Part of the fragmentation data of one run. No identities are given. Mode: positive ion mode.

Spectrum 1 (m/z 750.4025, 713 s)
693.3484   5; 709.3821   100; 710.3848   48; 711.3808   46; 712.3844   21; 713.3821   5; 747.6877   4

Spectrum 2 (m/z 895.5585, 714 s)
131.0859   6; 146.1141   6; 158.9725   6; 206.0810   7; 221.1500   6; 226.9521   17; 230.1246   7; 362.9345   8; 370.3588   6; 430.9071   6; 487.4297   6; 493.2958   6; 519.2318   6; 537.2266   6; 539.2442   100; 539.9472   7; 540.2473   44; 541.2485   10; 543.1292   6; 552.2913   6; 567.2962   8; 568.2828   9; 570.2423   7; 592.2753   7; 612.2847   14; 613.2866   12; 614.2938   15; 615.2439   8; 622.4141   6; 745.3755   7; 890.3605   6; 890.5717   6; 891.5831   29; 892.5928   12; 893.5490   51; 895.5719   23

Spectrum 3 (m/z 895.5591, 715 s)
90.9732   6; 196.1105   6; 226.9536   16; 270.9836   6; 301.1763   6; 321.2433   6; 342.1820   6; 352.9048   10; 363.9222   6; 367.2139   6; 375.2423   7; 406.9622   7; 450.2000   6; 465.2264   8; 468.2535   6; 512.2538   9; 527.2225   6; 537.2092   6; 539.2451   100; 540.2502   26; 541.2471   7; 550.3669   7; 553.4435   6; 569.3010   9; 570.2642   8; 583.2310   9; 612.2939   8; 613.2915   15; 615.2392   9; 616.2715   7; 618.2531   6; 684.9367   6; 891.5914   18; 893.5547   50; 893.6985   6; 895.5576   13

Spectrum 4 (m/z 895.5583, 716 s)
146.1180   3; 158.9667   4; 162.1680   3; 203.1601   3; 208.0746   4; 226.9498   7; 306.0450   3; 362.9315   6; 421.2830   3; 430.9230   4; 440.2216   4; 448.8450   4; 457.2072   4; 463.2789   4; 466.2377   4; 528.2095   5; 538.2641   4; 539.2437   100; 540.2446   35; 541.2532   10; 555.2330   6; 583.2346   4; 612.3148   7; 613.2839   7; 614.2710   3; 615.2598   10; 615.3835   3; 616.2576   3; 634.8901   7; 710.3843   4; 824.2880   3; 890.5758   4; 891.5891   16; 892.3101   4; 892.5856   11; 893.5581   39

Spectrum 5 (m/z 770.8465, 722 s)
147.1169   8; 153.0662   9; 158.9640   52; 159.9656   8; 163.0769   9; 224.1082   7; 226.9517   100; 227.9609   8; 250.1309   7; 263.1332   7; 299.1488   7; 301.0934   8; 345.1652   15; 351.1721   11; 360.9516   7; 361.0083   7; 362.9249   24; 364.9215   8; 371.2257   7; 399.8825   7; 417.0094   15; 430.9160   24; 434.0841   9; 473.0717   15; 497.3109   10; 498.9037   19; 499.9117   8; 519.3188   9; 549.0999   10; 550.1241   9; 566.8912   19; 634.8751   21; 702.8511   11; 702.8926   9; 768.5779   8; 770.8549   16

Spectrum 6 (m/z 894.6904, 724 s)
158.9656   3; 226.9492   8; 306.8825   3; 362.9196   3; 404.9058   3; 510.2471   4; 523.2134   4; 539.2390   100; 540.2392   42; 541.2448   13; 541.8370   4; 542.2422   4; 567.2836   4; 583.2176   3; 584.2321   4; 611.2846   8; 612.2864   4; 613.2864   6; 614.2764   3; 615.2554   6; 616.2515   4; 890.5759   11; 891.5803   10; 892.5870   4; 894.6978   9

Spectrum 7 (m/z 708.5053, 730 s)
105.8763   10; 158.9650   8; 194.1085   8; 204.1057   8; 213.0708   9; 226.9500   17; 265.1404   8; 275.1601   8; 296.1302   8; 328.0887   8; 352.8481   8; 358.2221   10; 362.9282   8; 363.9481   8; 383.1470   11; 439.2008   29; 495.2637   100; 496.2675   41; 497.2822   16; 498.8992   9; 526.5728   9; 551.3290   43; 552.3335   30; 553.3301   8; 572.4205   9; 599.5729   12; 607.3997   13; 608.3853   11; 663.4536   50; 664.4611   30; 673.4824   8; 688.4924   8; 705.4517   14; 706.4487   21; 706.4892   14; 708.5121   64

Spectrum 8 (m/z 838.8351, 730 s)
117.9816   8; 158.9661   7; 173.0820   9; 175.0883   9; 175.1499   11; 177.1406   16; 181.0883   7; 226.9522   100; 227.9480   15; 231.1946   9; 270.1843   8; 284.9084   8; 305.1749   8; 333.1589   10; 353.2183   8; 362.9280   39; 381.2972   9; 397.2434   7; 430.9182   29; 431.9048   9; 474.3666   7; 498.8982   21; 566.8887   34; 567.9673   10; 583.2444   12; 634.8876   9; 635.8629   9; 637.4096   7; 668.9293   8; 687.4692   7; 702.8684   38; 703.8717   11; 704.8510   7; 770.8506   11; 792.6709   13; 838.8306   10

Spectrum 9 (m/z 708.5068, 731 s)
158.9628   6; 171.1059   6; 212.1108   6; 277.1783   6; 323.1798   6; 327.0664   6; 383.1388   8; 398.9996   7; 400.2290   6; 427.3326   6; 438.1855   7; 439.2057   34; 440.2065   16; 495.2674   99; 496.2678   36; 497.2716   18; 551.3275   56; 552.3367   32; 559.2633   6; 607.3914   25; 608.3906   11; 619.3060   7; 648.8586   7; 663.4567   81; 664.4628   26; 664.6138   6; 665.4533   7; 687.4706   8; 688.4836   6; 705.4496   8; 705.4836   7; 705.5041   8; 706.4808   12; 706.5791   6; 706.6556   7; 708.5114   100

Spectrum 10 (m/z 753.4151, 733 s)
146.1114   6; 158.9657   11; 166.0713   7; 226.9543   21; 229.1108   6; 260.0025   6; 277.1010   6; 286.0345   6; 317.0820   6; 333.0857   6; 362.9268   6; 364.2057   7; 383.1994   6; 430.9103   7; 446.8726   6; 524.8378   6; 535.2899   5; 553.1512   6; 620.5226   6; 639.2842   6; 685.4359   100; 686.4373   46; 686.5418   6; 687.4343   21; 693.3434   19; 694.3497   12; 695.3452   7; 709.3796   61; 710.2711   6; 710.3791   39; 711.3781   65; 711.4628   6; 712.3785   32; 713.3937   10; 751.5143   8; 753.4252   16

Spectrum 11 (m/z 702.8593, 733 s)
158.9652   25; 160.1111   6; 166.0703   8; 181.0851   7; 200.9952   6; 221.0134   9; 226.9515   100; 242.9177   6; 319.9842   6; 335.2177   6; 343.1903   7; 359.2469   6; 362.9276   35; 364.9467   6; 373.2057   7; 374.2108   11; 375.2132   9; 377.2229   7; 390.2136   6; 392.2365   6; 430.9128   77; 431.9102   9; 432.9290   11; 447.8914   7; 495.2685   16; 498.9065   24; 543.8845   7; 551.3240   9; 559.2778   6; 566.8874   21; 639.4050   6; 663.4462   12; 672.4247   6; 685.4244   7; 699.7283   6; 700.3574   6

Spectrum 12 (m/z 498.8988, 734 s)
90.9919   4; 122.1027   3; 158.9647   15; 159.9676   4; 208.0741   4; 226.9516   100; 227.9542   7; 228.9568   4; 229.0777   3; 254.2865   3; 281.8524   3; 294.9413   13; 347.0320   5; 362.9256   23; 430.9147   5; 453.3502   3; 457.2828   3; 459.7888   4; 464.5382   3; 467.7887   3; 478.4930   4; 495.5645   16; 496.5742   11; 496.8243   9; 497.3615   3

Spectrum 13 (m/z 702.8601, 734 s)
137.0401   6; 145.1028   9; 153.0657   8; 158.9655   25; 159.9676   6; 160.9786   6; 199.0643   10; 226.9519   64; 250.1312   6; 277.1375   6; 280.1542   8; 292.0134   7; 326.2055   7; 358.2122   6; 362.9253   42; 375.2040   8; 384.7791   6; 424.1424   8; 430.9139   100; 431.9188   8; 431.9662   7; 432.9404   6; 491.3608   7; 495.2635   9; 498.8965   27; 533.4727   6; 551.3255   6; 565.3181   7; 607.3879   7; 636.4028   11; 636.8862   7; 656.4902   6; 663.4481   10; 682.7797   6; 699.7022   12; 700.4970   7

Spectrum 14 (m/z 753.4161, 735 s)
94.0646   8; 158.9660   18; 171.0480   9; 226.9485   12; 242.2327   7; 249.1583   9; 268.1268   8; 268.2083   7; 302.1813   7; 304.1080   9; 357.1413   9; 420.9104   8; 447.9210   8; 518.7413   7; 525.2211   10; 552.9876   9; 623.4315   7; 682.4573   8; 685.2417   7; 685.4361   100; 686.4404   40; 687.4387   17; 693.3525   7; 709.3738   64; 710.3831   50; 711.3809   63; 712.3875   55; 712.4411   7; 713.3823   17; 749.5242   12; 749.5684   7; 750.4233   10; 750.5292   8; 751.4260   7; 751.5135   10; 753.4222   12

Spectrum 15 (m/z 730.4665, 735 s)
226.9497   5; 685.4352   86; 686.4390   100; 687.4410   38; 687.5101   4; 688.4451   8; 689.4459   4; 730.4647   5

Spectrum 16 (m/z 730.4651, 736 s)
226.9518   5; 252.8805   4; 301.1778   5; 358.4042   4; 407.8909   3; 498.9070   3; 662.4319   3; 685.4380   93; 686.4425   100; 687.4465   38; 687.6021   3; 688.4517   11; 726.6364   3; 728.4847   3; 728.6497   5; 730.4683   7

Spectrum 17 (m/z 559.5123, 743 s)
93.0770   6; 154.9901   5; 158.9624   5; 162.9393   5; 163.0028   5; 226.9518   4; 227.9557   4; 339.2532   5; 362.2034   6; 374.1411   5; 413.4958   5; 420.8794   8; 424.3601   5; 426.1537   6; 430.9189   4; 505.4196   5; 516.5366   5; 519.7759   5; 556.8327   5; 557.4011   3; 557.4404   5; 557.5192   7; 557.5848   4; 559.5175   100

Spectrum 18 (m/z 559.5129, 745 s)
158.9669   6; 175.9473   6; 218.9231   5; 224.1129   6; 226.9497   7; 280.1257   4; 323.0706   5; 330.8548   5; 352.8879   5; 354.9001   4; 481.5138   5; 542.0330   5; 556.4318   6; 557.4881   4; 559.5157   100

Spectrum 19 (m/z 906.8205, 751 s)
158.9638   21; 226.9494   100; 227.9498   10; 242.9219   10; 247.8260   7; 294.9329   22; 304.2027   8; 344.1875   9; 362.9248   76; 363.9379   8; 396.9103   8; 428.3054   8; 430.9081   39; 467.5377   8; 498.8965   23; 500.9547   7; 559.4748   7; 566.8828   39; 634.8752   45; 635.8466   9; 643.9777   7; 699.1437   8; 702.8488   30; 770.8456   28; 771.8477   7; 774.9108   10; 777.8889   8; 837.4698   13; 838.8293   11; 839.4847   29; 840.5093   12; 840.8702   10; 841.9324   9; 903.5553   17; 903.6071   8; 904.7247   11

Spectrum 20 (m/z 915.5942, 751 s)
142.9423   8; 158.9626   19; 166.0956   8; 226.9495   27; 238.0607   10; 243.9329   9; 268.9562   9; 270.0246   9; 286.8406   8; 294.9374   10; 306.8919   9; 309.2604   10; 360.2104   9; 362.9261   20; 430.9207   15; 438.5023   10; 443.2706   9; 448.1068   9; 449.3379   8; 509.2836   12; 567.8289   10; 580.7975   9; 591.2530   9; 591.4753   8; 622.2590   8; 643.4122   8; 659.3562   13; 751.5229   7; 765.7850   9; 785.5626   9; 852.3829   8; 898.2022   8; 910.6041   8; 911.5921   11; 912.6052   12; 915.5980   100

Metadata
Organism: Cyanobacteria
Instrument: maXis
Preparation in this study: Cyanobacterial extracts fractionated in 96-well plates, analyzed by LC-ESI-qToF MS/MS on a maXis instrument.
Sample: method: LC-ESI-qToF MS/MS, maXis
Dataset: Cyanobacteria
Repository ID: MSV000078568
